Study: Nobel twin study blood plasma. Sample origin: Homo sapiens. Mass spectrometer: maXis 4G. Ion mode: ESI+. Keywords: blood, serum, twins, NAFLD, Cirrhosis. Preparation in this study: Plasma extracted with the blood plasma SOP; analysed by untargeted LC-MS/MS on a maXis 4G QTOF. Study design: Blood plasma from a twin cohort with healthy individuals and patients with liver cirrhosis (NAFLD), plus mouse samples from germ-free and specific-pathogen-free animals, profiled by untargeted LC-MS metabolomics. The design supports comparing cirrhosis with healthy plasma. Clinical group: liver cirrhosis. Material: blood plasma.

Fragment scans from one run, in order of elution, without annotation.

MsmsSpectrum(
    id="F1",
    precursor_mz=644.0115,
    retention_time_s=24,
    peaks=[(133.0995, 4.39), (176.0725, 7.39), (203.0508, 14.04), (234.9822, 8.27), (253.1227, 4.76), (263.9123, 4.51), (266.0522, 5.89), (272.8008, 5.51), (301.0183, 6.27), (349.9150, 4.89), (362.9163, 4.51), (372.8980, 4.76), (383.9388, 4.51), (386.9667, 7.14), (401.9293, 4.51), (416.0032, 5.89), (543.7919, 4.51), (644.0096, 100.00)]
)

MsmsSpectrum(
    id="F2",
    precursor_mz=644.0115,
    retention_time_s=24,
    peaks=[(154.9166, 6.34), (161.0184, 7.44), (176.0658, 14.05), (181.0128, 8.54), (203.0499, 6.88), (206.9820, 5.92), (226.0428, 7.85), (234.9851, 9.09), (251.9857, 4.54), (286.0252, 4.82), (291.9862, 4.54), (293.9323, 4.68), (304.9454, 7.71), (316.1456, 6.34), (367.1238, 5.10), (400.9079, 5.37), (567.3591, 5.10), (644.0112, 100.00)]
)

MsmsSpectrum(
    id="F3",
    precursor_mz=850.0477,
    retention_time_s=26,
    peaks=[(154.9960, 4.56), (158.0235, 4.10), (203.0524, 10.86), (227.9276, 9.88), (248.9183, 5.70), (359.9501, 6.08), (436.9391, 5.32), (451.9590, 4.79), (675.9991, 5.47), (807.9979, 100.00), (809.0093, 29.64), (850.0485, 13.83)]
)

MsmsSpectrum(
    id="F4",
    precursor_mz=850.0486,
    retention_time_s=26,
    peaks=[(183.9550, 5.12), (236.9614, 4.61), (319.9269, 4.83), (675.9655, 4.10), (696.0168, 7.75), (807.9993, 100.00), (808.9949, 15.80), (850.0466, 22.31)]
)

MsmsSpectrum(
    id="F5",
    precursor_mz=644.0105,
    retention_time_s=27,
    peaks=[(120.0010, 7.07), (176.0678, 13.38), (203.9603, 7.84), (246.0067, 6.88), (280.9385, 11.66), (286.9008, 8.03), (310.9586, 7.26), (322.8963, 6.88), (330.9286, 6.69), (350.0513, 7.84), (381.4593, 7.07), (422.0141, 8.41), (434.0485, 7.26), (457.1912, 6.88), (508.9755, 7.46), (534.9849, 6.88), (571.9423, 7.07), (644.0120, 100.00)]
)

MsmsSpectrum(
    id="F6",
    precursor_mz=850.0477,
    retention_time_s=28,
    peaks=[(175.9891, 4.12), (191.9893, 4.34), (236.9550, 5.84), (299.9312, 5.01), (317.9423, 4.94), (359.9632, 5.46), (411.9456, 5.69), (451.9537, 5.09), (675.9764, 6.21), (694.0079, 4.71), (808.0045, 100.00), (808.9936, 15.65), (850.0464, 13.93)]
)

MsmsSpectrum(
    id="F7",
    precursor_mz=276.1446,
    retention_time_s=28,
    peaks=[(81.0349, 8.10), (84.0679, 8.61), (116.0681, 8.86), (128.9849, 10.13), (130.0507, 8.61), (132.1040, 23.55), (140.1055, 10.13), (147.0734, 15.44), (174.9723, 12.66), (192.9847, 8.36), (207.0173, 8.61), (219.1009, 9.88), (230.0580, 11.65), (230.1412, 14.43), (232.9684, 8.61), (248.0367, 8.86), (258.1417, 14.94), (276.1480, 100.00)]
)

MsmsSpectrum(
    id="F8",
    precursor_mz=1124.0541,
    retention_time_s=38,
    peaks=[(175.0561, 4.11), (192.0652, 10.74), (201.0727, 4.57), (203.0535, 100.00), (204.0532, 11.32), (209.0959, 8.46), (210.0461, 5.83), (281.0495, 4.68), (472.9337, 4.11), (497.1206, 4.34), (921.9888, 9.26), (943.9984, 59.18), (944.9914, 16.00), (945.0515, 4.80), (945.9788, 5.94), (957.9895, 4.11), (1005.9661, 5.60), (1107.7806, 5.94)]
)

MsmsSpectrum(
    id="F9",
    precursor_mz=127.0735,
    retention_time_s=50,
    peaks=[(79.0548, 7.93), (84.9619, 24.79), (99.0032, 9.75), (102.9703, 7.93), (109.0231, 2.24), (110.0326, 6.10), (110.9742, 6.91), (124.0340, 8.54), (127.0728, 100.00)]
)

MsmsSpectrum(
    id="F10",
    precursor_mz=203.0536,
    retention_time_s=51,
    peaks=[(97.9684, 9.59), (113.9630, 13.98), (141.9598, 34.52), (144.0660, 13.15), (145.0663, 100.00), (154.0540, 12.33), (155.9944, 13.15), (156.9807, 11.23), (157.9866, 21.92), (159.0075, 9.86), (159.9710, 47.12), (175.0320, 9.59), (178.9541, 13.70), (178.9983, 18.63), (179.0268, 10.96), (181.0359, 14.25), (188.0657, 26.86), (203.0553, 74.51)]
)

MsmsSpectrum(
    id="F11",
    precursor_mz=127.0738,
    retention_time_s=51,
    peaks=[(84.9606, 32.76), (85.9648, 5.96), (95.9525, 4.47), (102.9693, 4.28), (108.9879, 6.89), (109.0271, 10.06), (110.9773, 11.73), (127.0724, 100.00)]
)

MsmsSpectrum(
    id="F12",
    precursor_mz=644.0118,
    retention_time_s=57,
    peaks=[(203.0598, 11.87), (247.9477, 8.97), (258.8580, 8.71), (262.9145, 5.01), (276.0374, 7.65), (292.0255, 5.01), (298.9863, 6.07), (339.9865, 8.18), (345.0290, 9.76), (348.9903, 10.55), (395.0423, 8.44), (404.9547, 6.07), (441.9810, 10.55), (454.9658, 13.45), (516.0825, 7.12), (553.9093, 5.80), (587.5153, 10.55), (644.0134, 100.00)]
)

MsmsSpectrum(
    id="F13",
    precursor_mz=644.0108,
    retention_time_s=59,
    peaks=[(266.9828, 11.58), (276.8296, 10.06), (290.9877, 8.84), (295.0107, 12.81), (365.8493, 7.93), (380.0554, 7.93), (416.7787, 8.84), (450.0116, 7.93), (450.5133, 10.36), (462.0369, 11.28), (477.1062, 7.32), (517.8909, 10.36), (534.8991, 8.54), (536.1519, 7.01), (542.3444, 6.40), (584.0303, 9.45), (622.9254, 7.32), (644.0168, 100.00)]
)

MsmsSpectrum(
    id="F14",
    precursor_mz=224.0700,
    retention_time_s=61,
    peaks=[(91.0425, 10.67), (102.9706, 13.83), (120.0513, 12.26), (120.0764, 26.88), (131.0319, 13.44), (139.9843, 13.05), (141.9587, 27.27), (142.9753, 13.83), (145.0575, 16.99), (145.9294, 23.72), (149.0231, 20.56), (153.0914, 10.67), (155.9837, 18.97), (160.9763, 14.23), (166.0872, 100.00), (195.1364, 14.62), (207.0578, 16.60), (209.0276, 18.18)]
)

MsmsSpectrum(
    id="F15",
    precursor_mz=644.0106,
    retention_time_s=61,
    peaks=[(177.0175, 18.99), (181.0391, 11.24), (291.9954, 13.18), (302.9434, 17.05), (361.9363, 9.30), (375.8324, 13.18), (378.9184, 10.08), (389.0836, 9.30), (429.0203, 11.24), (448.8637, 9.30), (457.9664, 14.73), (468.8716, 11.24), (469.0488, 14.73), (469.4750, 12.02), (547.9792, 13.56), (554.1221, 12.79), (603.0281, 18.21), (644.0182, 100.00)]
)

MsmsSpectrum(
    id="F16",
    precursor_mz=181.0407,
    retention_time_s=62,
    peaks=[(75.0357, 12.66), (90.9467, 13.98), (97.9680, 37.11), (111.9681, 12.66), (119.9435, 13.98), (123.0443, 12.23), (125.0198, 18.33), (134.9427, 12.66), (136.0737, 78.17), (136.9796, 15.72), (141.9145, 16.59), (141.9561, 50.63), (148.0395, 18.33), (150.9546, 18.33), (156.9999, 17.03), (159.9712, 100.00), (165.0510, 22.27), (177.9753, 13.10)]
)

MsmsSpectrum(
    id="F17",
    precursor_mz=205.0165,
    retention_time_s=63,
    peaks=[(84.9602, 100.00), (106.0265, 13.22), (115.0578, 10.06), (120.9831, 14.07), (132.9788, 12.93), (143.0377, 11.78), (143.9966, 11.78), (145.0162, 25.59), (153.0309, 13.50), (163.0264, 10.92), (176.9844, 23.28), (177.0311, 11.21), (181.0459, 35.91), (183.9710, 11.78), (188.0670, 24.13), (189.0436, 26.44), (195.0322, 10.92), (205.0170, 98.83)]
)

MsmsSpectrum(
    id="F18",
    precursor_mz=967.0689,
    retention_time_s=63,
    peaks=[(136.0822, 15.38), (210.2135, 10.89), (229.9169, 14.75), (234.9732, 10.58), (304.8824, 10.58), (346.8921, 12.18), (427.2006, 11.22), (433.9433, 17.31), (462.9914, 11.54), (472.8978, 14.43), (493.9666, 12.82), (636.8089, 12.18), (657.9749, 11.86), (717.3771, 10.58), (796.4605, 14.10), (813.7938, 10.89), (922.0113, 100.00), (923.0049, 36.21)]
)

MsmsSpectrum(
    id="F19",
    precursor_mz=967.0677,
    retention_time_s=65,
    peaks=[(208.9615, 8.31), (212.9165, 9.44), (221.0833, 7.64), (230.9277, 14.38), (285.9197, 8.54), (321.9337, 10.11), (428.0245, 8.76), (428.7641, 7.87), (505.8944, 9.22), (561.9788, 8.31), (677.9813, 16.86), (784.3549, 12.13), (789.9944, 11.46), (872.0590, 7.87), (897.1005, 9.22), (922.0104, 100.00), (923.0023, 18.65), (924.0168, 8.54)]
)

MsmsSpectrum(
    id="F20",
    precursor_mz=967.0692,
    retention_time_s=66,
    peaks=[(140.0682, 7.01), (167.0530, 6.63), (188.0712, 6.82), (211.0627, 7.39), (245.9359, 9.85), (247.9284, 7.39), (350.0771, 7.20), (355.0722, 6.63), (454.9180, 6.63), (493.8633, 10.04), (543.9571, 6.25), (696.0229, 9.09), (713.5401, 7.01), (717.0247, 10.23), (752.0087, 7.01), (790.0293, 6.63), (922.0018, 100.00), (923.0130, 12.50)]
)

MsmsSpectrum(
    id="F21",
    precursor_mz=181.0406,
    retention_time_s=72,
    peaks=[(84.9579, 15.19), (87.9472, 13.55), (88.9329, 8.18), (89.9397, 14.72), (90.9460, 7.95), (113.9623, 7.95), (126.9910, 9.81), (131.9770, 7.24), (136.0761, 9.11), (137.9560, 7.01), (139.9614, 6.54), (139.9877, 9.34), (141.9592, 42.75), (144.9839, 14.95), (157.9739, 11.91), (159.9701, 100.00), (162.9702, 7.95), (170.9607, 7.01)]
)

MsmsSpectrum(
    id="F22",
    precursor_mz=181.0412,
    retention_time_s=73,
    peaks=[(83.9581, 12.22), (97.0095, 10.61), (97.9689, 48.88), (99.0034, 12.22), (106.9429, 10.61), (107.9520, 17.04), (111.9764, 10.61), (113.9611, 11.58), (120.0333, 14.15), (123.0419, 15.11), (125.0643, 13.83), (133.9771, 14.15), (139.9652, 33.76), (141.9574, 100.00), (148.9799, 13.50), (157.9798, 11.58), (159.9684, 53.37), (168.0854, 14.15)]
)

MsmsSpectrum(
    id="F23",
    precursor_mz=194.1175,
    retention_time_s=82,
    peaks=[(84.9596, 12.89), (89.0619, 13.67), (102.9694, 16.02), (131.9805, 15.62), (133.9230, 5.08), (135.0017, 15.62), (135.0444, 32.03), (138.0631, 4.30), (144.9630, 6.64), (145.0179, 12.89), (146.0319, 7.42), (148.9734, 12.89), (151.0603, 18.36), (157.0141, 14.84), (177.0518, 13.28), (178.9604, 14.45), (183.0164, 9.77), (194.1210, 100.00)]
)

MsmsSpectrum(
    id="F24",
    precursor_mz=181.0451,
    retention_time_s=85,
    peaks=[(97.9716, 13.86), (103.0335, 16.45), (123.0418, 30.74), (135.0833, 15.15), (137.9615, 25.54), (138.0671, 50.21), (138.9577, 16.02), (141.9610, 62.34), (141.9921, 17.32), (151.0574, 19.91), (153.9555, 19.05), (157.9795, 29.43), (159.9710, 100.00), (161.0415, 22.08), (164.0718, 13.86), (165.9829, 16.02), (175.9849, 16.88), (181.0472, 98.26)]
)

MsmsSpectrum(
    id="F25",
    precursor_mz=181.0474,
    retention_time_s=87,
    peaks=[(96.0171, 15.39), (97.9541, 14.96), (97.9689, 41.04), (113.9619, 19.24), (116.9462, 22.22), (130.9651, 14.53), (138.0668, 43.61), (139.0681, 21.80), (141.0497, 19.24), (141.9327, 14.11), (141.9625, 61.12), (142.0736, 18.81), (148.0374, 21.80), (154.0865, 16.24), (156.1377, 20.09), (159.9694, 87.21), (162.0910, 18.81), (181.0497, 100.00)]
)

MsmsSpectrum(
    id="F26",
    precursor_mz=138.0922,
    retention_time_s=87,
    peaks=[(121.9725, 10.58), (134.0370, 14.33), (138.0916, 100.00)]
)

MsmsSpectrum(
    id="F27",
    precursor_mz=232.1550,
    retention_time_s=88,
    peaks=[(84.0466, 4.44), (84.9619, 4.57), (85.0278, 15.66), (86.0933, 4.70), (113.0597, 6.14), (117.0011, 4.96), (128.9507, 4.57), (142.0288, 4.96), (143.0140, 6.92), (162.9663, 4.44), (167.0986, 5.22), (171.9916, 4.44), (173.0765, 15.41), (174.0555, 7.70), (181.1325, 4.57), (211.0449, 5.09), (215.0876, 4.57), (232.1580, 100.00)]
)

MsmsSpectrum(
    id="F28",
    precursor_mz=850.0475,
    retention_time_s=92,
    peaks=[(182.0887, 5.42), (227.0799, 5.15), (231.0632, 4.23), (247.9334, 6.34), (255.1362, 4.14), (299.9216, 6.16), (350.0983, 4.50), (384.3880, 5.98), (391.1741, 4.41), (416.9810, 4.60), (431.9571, 5.51), (675.9790, 5.88), (696.0219, 4.50), (707.1615, 4.04), (807.9992, 100.00), (809.0067, 15.26), (850.0476, 19.85)]
)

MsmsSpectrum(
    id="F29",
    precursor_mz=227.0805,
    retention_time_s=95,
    peaks=[(84.9586, 19.40), (105.9308, 12.54), (113.9649, 22.99), (116.0747, 15.53), (138.0275, 13.73), (139.0062, 11.34), (142.9720, 11.94), (152.0040, 14.33), (163.0237, 17.02), (164.9424, 11.34), (168.0826, 13.73), (183.1114, 19.40), (187.0104, 12.84), (198.1909, 12.54), (210.0508, 11.64), (210.0834, 12.24), (211.0252, 14.93), (227.0797, 100.00)]
)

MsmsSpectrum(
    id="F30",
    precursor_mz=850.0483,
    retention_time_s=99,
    peaks=[(175.0378, 4.62), (234.9689, 4.43), (339.9372, 5.01), (655.9724, 5.26), (675.9826, 8.09), (676.9885, 4.49), (696.0081, 4.36), (807.9195, 4.36), (808.0001, 100.00), (808.9970, 15.21), (810.0200, 5.14), (850.0544, 21.44)]
)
